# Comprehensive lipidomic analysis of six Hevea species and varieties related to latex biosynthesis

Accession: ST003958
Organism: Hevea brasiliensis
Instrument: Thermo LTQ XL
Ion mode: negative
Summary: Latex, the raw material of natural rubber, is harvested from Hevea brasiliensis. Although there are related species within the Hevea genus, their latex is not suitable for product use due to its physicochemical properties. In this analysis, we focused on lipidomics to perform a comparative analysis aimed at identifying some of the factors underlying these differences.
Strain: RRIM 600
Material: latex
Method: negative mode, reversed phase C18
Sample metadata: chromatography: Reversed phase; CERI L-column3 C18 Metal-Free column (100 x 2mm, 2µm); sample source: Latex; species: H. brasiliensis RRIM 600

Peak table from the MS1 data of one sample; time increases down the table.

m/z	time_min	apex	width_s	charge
642.1	4.51	4.6e3	71	-
502.1	4.51	3.3e3	28	-
1146.0	4.51	2.4e3	26	-
1262.7	4.52	2.7e3	32	-
249.1	4.55	1.4e4	10	-
249.1	4.63	1.2e4	4	-
425.1	4.69	3.3e3	82	-
233.2	4.70	6.1e3	18	-
250.2	4.70	2.6e3	8	-
210.9	4.86	3.6e3	30	-
298.9	4.88	2.5e3	7	-
214.9	4.94	2.4e3	13	-
643.1	4.95	2.0e3	13	-
249.1	5.00	1.4e4	38	1
233.2	5.00	7.0e3	14	-
502.1	5.04	2.7e3	9	-
1190.6	5.04	2.2e3	11	-
250.1	5.29	2.3e3	7	-
502.1	5.37	3.8e3	56	-
642.1	5.42	4.0e3	16	-
249.1	5.47	1.5e4	24	-
543.1	5.52	7.0e3	32	-
250.1	5.53	2.2e3	12	-
250.1	5.67	2.7e3	21	-
1146.0	5.69	2.6e3	37	-
501.1	5.72	9.2e3	98	-
1262.7	5.78	2.7e3	32	-
425.1	5.84	3.0e3	21	-
249.1	5.92	1.5e4	17	-
642.1	5.92	4.2e3	68	-
210.9	5.92	2.9e3	51	-
233.1	6.05	6.9e3	12	-
1129.3	6.06	7.2e3	67	-
1146.0	6.07	3.0e3	27	-
1262.6	6.07	2.8e3	16	-
250.2	6.22	2.5e3	37	-
543.1	6.25	7.8e3	53	-
233.2	6.26	6.6e3	15	-
880.4	6.29	1.9e3	7	-
501.1	6.31	1.0e4	32	-
1146.0	6.37	2.6e3	21	-
210.9	6.48	2.4e3	7	-
1262.7	6.48	2.1e3	35	-
295.0	6.53	1.7e3	11	-
502.1	6.54	4.9e3	24	-
593.2	6.54	3.1e3	48	-
543.1	6.63	8.1e3	23	-
210.9	6.67	3.1e3	21	-
231.5	6.70	1.4e3	12	-
249.1	6.73	1.4e4	50	-
233.2	6.87	6.9e3	32	-
210.9	6.91	3.1e3	31	-
641.1	6.98	1.2e4	61	-
1122.3	7.12	3.2e3	404	-
249.1	7.13	1.4e4	23	1
1129.3	7.13	7.7e3	119	-
425.1	7.17	5.1e3	75	-
425.1	7.23	4.7e3	33	-
643.1	7.28	2.5e3	16	-
233.2	7.31	6.3e3	45	-
880.4	7.35	2.2e3	36	-
1262.7	7.35	2.0e3	16	-
501.1	7.41	1.7e4	79	-
249.1	7.41	1.4e4	22	1
503.1	7.51	2.1e3	20	-
593.2	7.53	6.1e3	31	-
502.1	7.69	6.7e3	92	-
1146.0	7.69	2.9e3	63	-
485.2	7.69	2.7e3	14	-
642.1	7.73	4.7e3	115	-
503.1	7.75	2.5e3	12	-
325.2	7.80	3.1e3	13	-
250.1	7.80	3.0e3	16	-
1146.0	7.83	2.6e3	17	-
485.3	8.01	3.9e3	22	-
275.9	8.01	1.8e3	12	-
1262.7	8.02	2.3e3	35	-
233.2	8.04	7.2e3	53	-
517.1	8.08	3.7e3	126	-
641.1	8.17	1.1e4	343	-
1146.0	8.17	2.3e3	23	-
485.3	8.20	3.4e3	9	-
249.1	8.32	1.5e4	265	-
210.9	8.32	2.7e3	66	-
543.1	8.38	8.5e3	35	-
593.2	8.39	1.2e4	43	-
425.1	8.39	4.7e3	202	-
485.3	8.46	5.6e3	30	-
250.2	8.54	2.9e3	53	-
544.0	8.69	2.1e3	25	-
573.4	8.76	2.3e4	15	1
637.1	8.92	5.9e3	42	-
485.3	8.97	5.4e3	19	-
543.0	9.00	7.7e3	29	-
233.2	9.00	5.9e3	49	-
880.4	9.04	2.0e3	25	-
485.3	9.05	7.7e3	14	-
503.1	9.05	5.7e3	99	-
593.2	9.08	1.4e4	78	-
1146.0	9.11	2.5e3	33	-
573.4	9.20	2.1e5	13	1
641.4	9.20	2.2e4	18	-
513.4	9.20	1.9e4	13	1
590.4	9.20	1.5e4	18	-
572.4	9.20	1.3e4	13	-
625.4	9.20	1.1e4	18	-
563.4	9.20	1.1e4	13	-
233.2	9.50	6.7e3	67	-
211.0	9.50	1.9e3	46	-
486.3	9.61	3.3e3	40	-
501.1	9.63	1.4e4	118	-
1129.3	9.66	7.5e3	101	-
594.2	9.66	7.2e3	104	-
250.1	9.71	2.1e3	16	-
637.1	9.76	1.2e4	69	-
485.3	9.76	1.2e4	48	-
593.2	9.89	1.3e4	170	-
638.2	9.94	5.3e3	62	-
1262.7	9.99	2.8e3	58	-
1163.1	10.04	1.8e3	18	-
485.3	10.12	8.1e3	4	-
757.2	10.13	3.6e3	86	-
637.1	10.18	9.8e3	51	-
485.3	10.18	8.2e3	46	-
758.2	10.30	2.0e3	18	-
250.2	10.41	3.4e3	16	-
1146.0	10.41	2.9e3	69	-
894.9	10.44	3.6e3	21	-
578.2	10.51	1.7e3	9	-
638.2	10.62	4.8e3	62	-
503.1	10.62	2.9e3	32	-
714.2	10.62	2.6e3	16	-
757.2	10.69	4.6e3	16	-
1129.3	10.72	7.6e3	78	-
517.1	10.72	2.4e3	10	-
577.2	10.75	4.2e3	68	-
233.2	10.85	5.8e3	32	-
642.1	10.85	3.8e3	191	-
517.1	10.85	3.2e3	27	-
543.1	10.89	6.6e3	132	-
330.7	10.96	1.4e3	15	-
250.2	11.05	2.7e3	26	-
944.9	11.08	4.1e3	21	-
729.2	11.09	4.1e3	113	-
880.4	11.09	1.9e3	12	-
757.2	11.26	4.6e3	70	-
250.2	11.28	3.3e3	51	-
477.2	11.28	2.3e3	21	-
233.2	11.30	7.5e3	10	-
1262.7	11.30	2.4e3	33	-
880.4	11.41	1.6e3	13	-
994.9	11.42	7.9e3	16	-
543.1	11.54	7.1e3	37	-
1122.3	11.54	3.4e3	119	-
1146.0	11.63	2.0e3	23	-
638.2	11.64	2.2e3	17	-
233.2	11.65	7.9e3	41	-
517.1	11.65	2.4e3	24	-
1044.9	11.88	1.0e4	14	-
685.2	11.88	3.1e3	29	-
730.2	11.88	2.0e3	13	-
637.1	11.91	5.4e3	125	-
485.3	11.92	5.0e3	37	-
477.3	11.92	3.3e3	15	-
543.1	12.03	6.2e3	97	-
1262.7	12.17	2.1e3	13	-
642.1	12.18	2.6e3	38	-
1094.9	12.36	8.4e3	19	-
729.4	12.41	1.8e4	12	1
501.1	12.47	1.3e4	160	-
880.4	12.47	1.7e3	18	-
1106.1	12.51	3.7e3	489	-
685.2	12.55	4.0e3	41	-
250.1	12.55	2.4e3	8	-
461.4	12.60	2.7e3	27	-
715.2	12.64	3.5e3	58	-
789.2	12.64	3.0e3	23	-
1146.0	12.64	2.5e3	64	-
477.2	12.80	2.9e3	23	-
1144.9	12.83	7.8e3	29	-
250.2	12.86	3.4e3	37	-
1106.1	12.89	3.3e3	49	-
210.9	12.94	1.8e3	35	-
655.4	12.98	2.5e3	15	-
1129.3	13.05	7.7e3	420	-
543.2	13.05	2.1e3	12	-
735.2	13.05	1.8e3	8	-
1262.7	13.16	2.4e3	36	-
642.1	13.24	3.1e3	47	-
669.5	13.26	8.1e3	16	1
1190.6	13.27	1.8e3	24	-
477.2	13.40	3.1e3	30	-
517.1	13.44	2.5e3	21	-
757.2	13.44	2.5e3	20	-
714.2	13.48	1.4e4	468	1
249.1	13.51	1.6e4	48	1
1122.3	13.56	2.8e3	170	-
713.2	13.59	2.4e4	368	-
789.2	13.59	4.7e3	51	-
461.4	13.68	3.6e3	14	-
